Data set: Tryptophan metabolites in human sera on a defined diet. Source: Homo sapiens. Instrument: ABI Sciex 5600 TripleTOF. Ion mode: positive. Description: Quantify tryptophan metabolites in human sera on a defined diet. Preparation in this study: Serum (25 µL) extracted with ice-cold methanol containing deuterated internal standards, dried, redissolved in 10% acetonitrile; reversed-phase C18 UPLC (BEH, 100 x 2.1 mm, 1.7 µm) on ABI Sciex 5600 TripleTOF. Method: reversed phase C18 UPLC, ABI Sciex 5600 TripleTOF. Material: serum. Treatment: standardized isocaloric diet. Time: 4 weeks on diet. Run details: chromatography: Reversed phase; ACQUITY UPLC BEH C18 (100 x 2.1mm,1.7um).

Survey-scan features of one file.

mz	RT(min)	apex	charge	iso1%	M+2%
355.150	3.41	1.5e2	-	-	-
235.194	3.41	1.5e2	-	-	-
371.358	3.41	1.4e2	-	-	-
221.177	3.41	1.4e2	-	-	-
142.980	3.41	1.3e2	-	-	-
193.940	3.41	1.2e2	-	-	-
258.125	3.41	1.2e2	-	-	-
83.055	3.41	1.2e2	-	-	-
153.104	3.41	1.1e2	-	-	-
86.067	3.41	1.1e2	-	-	-
98.068	3.41	1.1e2	-	-	-
160.114	3.41	1.1e2	-	-	-
59.053	3.41	1.0e2	-	-	-
288.931	3.41	1.0e2	-	-	-
165.107	3.41	1.0e2	-	-	-
161.112	3.41	8.7e1	-	-	-
141.082	3.41	8.6e1	-	-	-
99.088	3.41	8.3e1	-	-	-
253.207	3.41	7.9e1	-	-	-
268.995	3.41	7.5e1	-	-	-
102.063	3.41	7.3e1	-	-	-
213.147	3.41	7.3e1	-	-	-
381.323	3.41	6.7e1	-	-	-
135.090	3.41	6.2e1	-	-	-
142.099	3.45	2.9e2	-	-	-
171.165	3.45	1.0e2	-	-	-
137.077	3.45	8.4e1	-	-	-
154.138	3.45	7.9e1	-	-	-
182.980	3.45	6.8e1	-	-	-
87.949	3.49	1.1e2	-	-	-
70.070	3.49	4.6e1	-	-	-
123.066	3.53	2.0e2	-	-	-
183.094	3.53	1.8e2	-	-	-
239.115	3.53	9.1e1	-	-	-
201.978	3.53	4.6e1	-	-	-
100.121	3.53	4.3e1	-	-	-
195.933	3.57	5.1e2	-	-	-
208.965	3.57	3.2e2	-	-	-
203.074	3.57	2.9e2	-	-	-
129.081	3.57	2.7e2	-	-	-
144.114	3.57	2.4e2	-	-	-
371.143	3.57	2.3e2	-	-	-
141.001	3.57	2.0e2	-	-	-
187.077	3.57	1.6e2	-	-	-
219.127	3.57	1.5e2	-	-	-
101.971	3.57	1.4e2	-	-	-
143.093	3.57	1.4e2	-	-	-
148.947	3.57	1.1e2	-	-	-
258.915	3.57	9.4e1	-	-	-
139.052	3.57	9.3e1	-	-	-
188.148	3.57	9.1e1	-	-	-
161.027	3.57	8.5e1	-	-	-
109.037	3.57	8.0e1	-	-	-
241.907	3.57	7.9e1	-	-	-
137.109	3.57	7.7e1	-	-	-
217.882	3.57	7.5e1	-	-	-
167.156	3.57	6.9e1	-	-	-
184.112	3.57	6.9e1	-	-	-
100.940	3.57	5.6e1	-	-	-
255.258	3.57	4.9e1	-	-	-
158.169	3.57	3.8e1	-	-	-
313.177	3.61	2.3e2	-	-	-
126.972	3.61	1.9e2	-	-	-
275.918	3.61	1.3e2	-	-	-
239.263	3.61	1.1e2	-	-	-
115.949	3.61	9.9e1	-	-	-
354.359	3.61	6.8e1	-	-	-
97.036	3.61	6.0e1	-	-	-
261.160	3.64	6.6e2	-	-	-
279.124	3.64	3.0e2	-	-	-
205.108	3.64	2.9e2	-	-	-
149.106	3.64	2.6e2	-	-	-
367.338	3.64	2.2e2	-	-	-
178.103	3.64	2.1e2	-	-	-
153.067	3.64	1.6e2	-	-	-
171.014	3.64	1.5e2	-	-	-
125.976	3.64	1.3e2	-	-	-
123.127	3.64	1.3e2	-	-	-
101.949	3.64	1.0e2	-	-	-
104.078	3.64	7.7e1	-	-	-
85.947	3.64	5.8e1	-	-	-
68.998	3.64	5.2e1	-	-	-
185.944	3.64	5.1e1	-	-	-
82.020	3.64	4.6e1	-	-	-
100.083	3.68	5.8e2	-	-	-
169.034	3.68	2.5e2	-	-	-
72.086	3.68	1.4e2	-	-	-
133.941	3.68	5.4e1	-	-	-
79.005	3.68	4.0e1	-	-	-
166.102	3.72	3.4e2	-	-	-
181.065	3.72	1.2e2	-	-	-
258.122	3.72	9.9e1	-	-	-
121.111	3.72	6.5e1	-	-	-
165.071	3.76	3.1e2	-	-	-
123.056	3.76	3.0e2	-	-	-
132.114	3.76	2.0e2	-	-	-
95.056	3.76	1.7e2	-	-	-
283.158	3.76	1.0e2	-	-	-
107.057	3.76	9.6e1	-	-	-
124.051	3.76	7.5e1	-	-	-
133.041	3.76	5.1e1	-	-	-
87.051	3.76	4.8e1	-	-	-
121.075	3.80	1.1e2	-	-	-
160.975	3.80	9.5e1	-	-	-
236.196	3.80	9.1e1	-	-	-
279.188	3.80	8.6e1	-	-	-
115.061	3.80	8.1e1	-	-	-
148.054	3.80	7.9e1	-	-	-
202.976	3.80	7.3e1	-	-	-
202.129	3.80	4.6e1	-	-	-
181.103	3.84	8.1e2	-	-	-
163.091	3.84	4.5e2	-	-	-
135.092	3.84	4.1e2	-	-	-
153.106	3.84	2.7e2	-	-	-
182.103	3.84	1.9e2	-	-	-
184.116	3.84	6.0e1	-	-	-
81.023	3.84	5.8e1	-	-	-
213.135	3.87	9.2e2	-	-	-
231.144	3.87	5.0e2	-	-	-
177.110	3.87	4.9e2	-	-	-
391.332	3.87	4.6e2	-	-	-
271.146	3.87	4.2e2	-	-	-
341.132	3.87	3.1e2	-	-	-
145.062	3.87	2.6e2	-	-	-
191.953	3.87	2.2e2	-	-	-
138.070	3.87	1.8e2	-	-	-
351.345	3.87	1.7e2	-	-	-
102.961	3.87	1.6e2	-	-	-
168.119	3.87	1.4e2	-	-	-
221.140	3.87	1.3e2	-	-	-
113.070	3.87	1.1e2	-	-	-
125.996	3.87	8.7e1	-	-	-
213.944	3.87	8.5e1	-	-	-
102.063	3.87	5.8e1	-	-	-
141.065	3.87	4.6e1	-	-	-
127.086	3.91	1.4e2	-	-	-
75.049	3.91	5.9e1	-	-	-
309.876	3.91	4.0e1	-	-	-
188.089	3.99	8.4e2	-	-	-
167.088	3.99	2.5e2	-	-	-
193.938	3.99	1.1e2	-	-	-
197.934	3.99	9.9e1	-	-	-
84.003	3.99	9.8e1	-	-	-
197.102	3.99	9.8e1	-	-	-
371.357	3.99	8.3e1	-	-	-
74.065	3.99	7.6e1	-	-	-
271.294	3.99	7.3e1	-	-	-
111.970	3.99	7.0e1	-	-	-
383.339	3.99	6.9e1	-	-	-
83.946	3.99	4.1e1	-	-	-
81.943	3.99	3.9e1	-	-	-
114.101	4.03	6.8e2	-	-	-
136.074	4.03	5.6e2	-	-	-
161.985	4.03	2.1e2	-	-	-
110.970	4.03	1.5e2	-	-	-
369.395	4.03	1.5e2	-	-	-
235.195	4.03	1.5e2	-	-	-
355.147	4.03	1.4e2	-	-	-
175.132	4.03	1.3e2	-	-	-
163.956	4.03	1.2e2	-	-	-
215.116	4.03	1.1e2	-	-	-
99.957	4.03	9.5e1	-	-	-
158.017	4.03	8.1e1	-	-	-
256.294	4.03	6.9e1	-	-	-
196.152	4.03	6.0e1	-	-	-
235.152	4.03	5.3e1	-	-	-
128.117	4.03	4.9e1	-	-	-
255.258	4.03	4.1e1	-	-	-
135.127	4.03	4.0e1	-	-	-
201.129	4.07	2.6e2	-	-	-
170.134	4.07	2.1e2	-	-	-
182.098	4.07	1.5e2	-	-	-
153.067	4.07	7.7e1	-	-	-
95.093	4.10	8.7e2	-	-	-
195.082	4.10	6.3e2	-	-	-
105.078	4.10	5.3e2	-	-	-
166.102	4.10	2.8e2	-	-	-
125.071	4.10	1.6e2	-	-	-
207.053	4.10	8.9e1	-	-	-
166.065	4.10	6.9e1	-	-	-
173.098	4.14	9.5e2	-	-	-
213.095	4.14	6.7e2	-	-	-
137.072	4.14	3.4e2	-	-	-
87.050	4.14	1.9e2	-	-	-
109.074	4.14	1.7e2	-	-	-
79.060	4.14	1.5e2	-	-	-
392.330	4.14	4.7e1	-	-	-
171.165	4.18	2.2e2	-	-	-
358.240	4.18	1.2e2	-	-	-
230.123	4.18	7.2e1	-	-	-
116.984	4.18	5.9e1	-	-	-
91.512	4.18	4.6e1	-	-	-
141.104	4.22	7.3e2	-	-	-
155.121	4.22	3.5e2	-	-	-
81.075	4.22	2.5e2	-	-	-
137.108	4.22	2.0e2	-	-	-
145.968	4.26	1.9e2	-	-	-
258.126	4.26	1.9e2	-	-	-
239.113	4.26	1.7e2	-	-	-
253.206	4.26	1.5e2	-	-	-
223.083	4.26	1.4e2	-	-	-
265.053	4.26	1.1e2	-	-	-
182.979	4.26	1.0e2	-	-	-
97.962	4.26	8.7e1	-	-	-
153.105	4.30	4.4e2	-	-	-
211.116	4.30	3.3e2	-	-	-
111.089	4.33	9.7e2	-	-	-
305.190	4.33	7.7e2	-	-	-
174.129	4.33	5.9e2	-	-	-
285.165	4.33	2.8e2	-	-	-
126.066	4.33	2.4e2	-	-	-
90.954	4.33	2.4e2	-	-	-
156.981	4.33	2.4e2	-	-	-
171.096	4.33	1.8e2	-	-	-
96.051	4.33	1.7e2	-	-	-
94.972	4.33	1.7e2	-	-	-
130.099	4.33	1.6e2	-	-	-
131.063	4.33	1.5e2	-	-	-
93.077	4.33	1.4e2	-	-	-
184.903	4.33	9.3e1	-	-	-
193.938	4.33	8.5e1	-	-	-
69.049	4.37	1.6e2	-	-	-
212.902	4.37	4.8e1	-	-	-
125.976	4.37	4.7e1	-	-	-
168.083	4.37	3.9e1	-	-	-
107.058	4.41	1.5e2	-	-	-
177.965	4.41	1.1e2	-	-	-
215.111	4.41	7.8e1	-	-	-
191.957	4.45	9.8e1	-	-	-
194.100	4.45	8.4e1	-	-	-
165.107	4.45	6.3e1	-	-	-
85.001	4.45	6.2e1	-	-	-
201.027	4.45	4.9e1	-	-	-
213.132	4.49	5.9e2	-	-	-
97.974	4.49	4.3e2	-	-	-
140.106	4.49	3.6e2	-	-	-
137.108	4.49	3.5e2	-	-	-
205.106	4.49	3.3e2	-	-	-
216.146	4.49	3.3e2	-	-	-
155.121	4.49	3.2e2	-	-	-
139.020	4.49	3.1e2	-	-	-
173.134	4.49	2.9e2	-	-	-
200.095	4.49	2.7e2	-	-	-
153.142	4.49	2.7e2	-	-	-
161.028	4.49	2.4e2	-	-	-
225.133	4.49	2.3e2	-	-	-
179.085	4.49	2.1e2	-	-	-
86.103	4.49	1.8e2	-	-	-
128.982	4.49	1.8e2	-	-	-
142.978	4.49	1.7e2	-	-	-
130.097	4.49	1.7e2	-	-	-
270.308	4.49	1.7e2	-	-	-
219.087	4.49	1.6e2	-	-	-
172.994	4.49	1.4e2	-	-	-
133.040	4.49	1.1e2	-	-	-
94.072	4.49	1.1e2	-	-	-
153.070	4.49	1.0e2	-	-	-
102.021	4.49	9.7e1	-	-	-
371.359	4.49	9.2e1	-	-	-
146.074	4.49	9.1e1	-	-	-
185.109	4.49	8.0e1	-	-	-
129.981	4.49	7.8e1	-	-	-
170.097	4.49	7.1e1	-	-	-
161.111	4.49	5.2e1	-	-	-
143.120	4.53	8.0e2	-	-	-
117.945	4.53	7.1e2	-	-	-
97.109	4.53	4.1e2	-	-	-
107.094	4.53	3.2e2	-	-	-
79.060	4.53	1.2e2	-	-	-
245.919	4.53	5.8e1	-	-	-
95.093	4.56	1.1e3	-	-	-
141.972	4.56	4.9e2	-	-	-
198.130	4.56	4.0e2	-	-	-
236.965	4.56	4.0e2	-	-	-
335.163	4.56	3.8e2	-	-	-
114.981	4.56	3.6e2	-	-	-
125.071	4.56	3.3e2	-	-	-
236.195	4.56	3.2e2	-	-	-
341.134	4.56	3.1e2	-	-	-
157.979	4.56	3.1e2	-	-	-
159.134	4.56	2.9e2	-	-	-
369.395	4.56	2.5e2	-	-	-
102.099	4.56	1.8e2	-	-	-
100.084	4.56	1.8e2	-	-	-
128.080	4.56	1.8e2	-	-	-
211.165	4.56	1.7e2	-	-	-
108.089	4.56	1.6e2	-	-	-
139.052	4.56	1.5e2	-	-	-
110.019	4.56	1.4e2	-	-	-
155.017	4.56	1.3e2	-	-	-
140.001	4.56	1.2e2	-	-	-
100.119	4.56	1.2e2	-	-	-
85.947	4.56	7.2e1	-	-	-
214.131	4.60	7.5e1	-	-	-
69.015	4.60	4.6e1	-	-	-
171.166	4.64	4.6e2	-	-	-
115.083	4.64	2.1e2	-	-	-
172.115	4.64	2.0e2	-	-	-
199.166	4.64	1.2e2	-	-	-
242.163	4.64	1.0e2	-	-	-
202.168	4.64	1.0e2	-	-	-
153.107	4.68	5.1e2	-	-	-
177.108	4.68	3.0e2	-	-	-
193.102	4.68	1.8e2	-	-	-
211.116	4.72	7.5e2	-	-	-
171.118	4.72	5.4e2	-	-	-
195.121	4.72	4.8e2	-	-	-
153.105	4.72	4.7e2	-	-	-
144.116	4.72	4.4e2	-	-	-
175.137	4.72	2.4e2	-	-	-
305.189	4.72	1.3e2	-	-	-
185.134	4.72	1.3e2	-	-	-
283.205	4.72	9.8e1	-	-	-
281.081	4.72	8.3e1	-	-	-
245.162	4.76	8.9e2	-	-	-
186.975	4.76	5.2e2	-	-	-
187.079	4.76	4.2e2	-	-	-
391.328	4.76	3.1e2	-	-	-
239.115	4.76	3.0e2	-	-	-
224.149	4.76	2.9e2	-	-	-
129.081	4.76	2.6e2	-	-	-
201.096	4.76	2.6e2	-	-	-
100.965	4.76	2.5e2	-	-	-
123.065	4.76	2.4e2	-	-	-
117.969	4.76	2.3e2	-	-	-
241.278	4.76	2.3e2	-	-	-
182.099	4.76	2.2e2	-	-	-
235.125	4.76	2.1e2	-	-	-
200.093	4.76	2.1e2	-	-	-
110.969	4.76	2.1e2	-	-	-
131.980	4.76	2.0e2	-	-	-
225.280	4.76	2.0e2	-	-	-
151.126	4.76	1.9e2	-	-	-
120.054	4.76	1.8e2	-	-	-
371.146	4.76	1.6e2	-	-	-
118.947	4.76	1.6e2	-	-	-
154.980	4.76	1.6e2	-	-	-
285.164	4.76	1.6e2	-	-	-
145.062	4.76	1.6e2	-	-	-
235.193	4.76	1.5e2	-	-	-
465.497	4.76	1.5e2	-	-	-
143.095	4.76	1.5e2	-	-	-
221.140	4.76	1.5e2	-	-	-
209.138	4.76	1.4e2	-	-	-
413.316	4.76	1.4e2	-	-	-
167.123	4.76	1.4e2	-	-	-
135.129	4.76	1.2e2	-	-	-
221.178	4.76	1.1e2	-	-	-
177.072	4.76	1.1e2	-	-	-
139.124	4.76	1.1e2	-	-	-
132.015	4.76	9.8e1	-	-	-
215.996	4.76	9.6e1	-	-	-
141.177	4.76	8.9e1	-	-	-
196.934	4.76	8.8e1	-	-	-
156.115	4.76	8.8e1	-	-	-
116.118	4.76	8.6e1	-	-	-
152.084	4.76	8.6e1	-	-	-
255.261	4.76	6.4e1	-	-	-
234.007	4.79	1.1e2	-	-	-
223.120	4.79	7.1e1	-	-	-
113.142	4.79	4.1e1	-	-	-
88.046	4.83	2.5e2	-	-	-
133.942	4.83	7.7e1	-	-	-
198.096	4.83	5.8e1	-	-	-
206.066	4.91	2.0e2	-	-	-
84.051	4.91	1.7e2	-	-	-
188.089	4.91	1.3e2	-	-	-
300.175	4.91	1.1e2	-	-	-
143.047	4.91	1.1e2	-	-	-
413.310	4.91	9.0e1	-	-	-
112.086	4.91	8.6e1	-	-	-
127.086	4.91	8.0e1	-	-	-
184.151	4.91	5.5e1	-	-	-
297.168	4.91	4.9e1	-	-	-
279.127	4.95	3.9e2	-	-	-
91.061	4.95	2.2e2	-	-	-
271.291	4.95	9.6e1	-	-	-
197.934	4.95	8.0e1	-	-	-
163.091	4.95	6.1e1	-	-	-
100.940	4.95	6.0e1	-	-	-
169.068	4.95	5.0e1	-	-	-
169.102	4.99	1.0e3	-	-	-
123.091	4.99	6.6e2	-	-	-
151.089	4.99	4.9e2	-	-	-
240.148	4.99	1.9e2	-	-	-
154.102	4.99	1.3e2	-	-	-
137.072	4.99	1.2e2	-	-	-
180.120	4.99	1.1e2	-	-	-
153.068	4.99	1.1e2	-	-	-
327.118	4.99	1.0e2	-	-	-
258.914	4.99	1.0e2	-	-	-
223.085	4.99	9.5e1	-	-	-
138.067	4.99	8.2e1	-	-	-
182.979	4.99	8.1e1	-	-	-
227.151	4.99	8.1e1	-	-	-
125.997	4.99	7.4e1	-	-	-
121.112	4.99	7.3e1	-	-	-
158.095	4.99	6.8e1	-	-	-
218.951	4.99	6.5e1	-	-	-
139.089	5.02	1.2e2	-	-	-
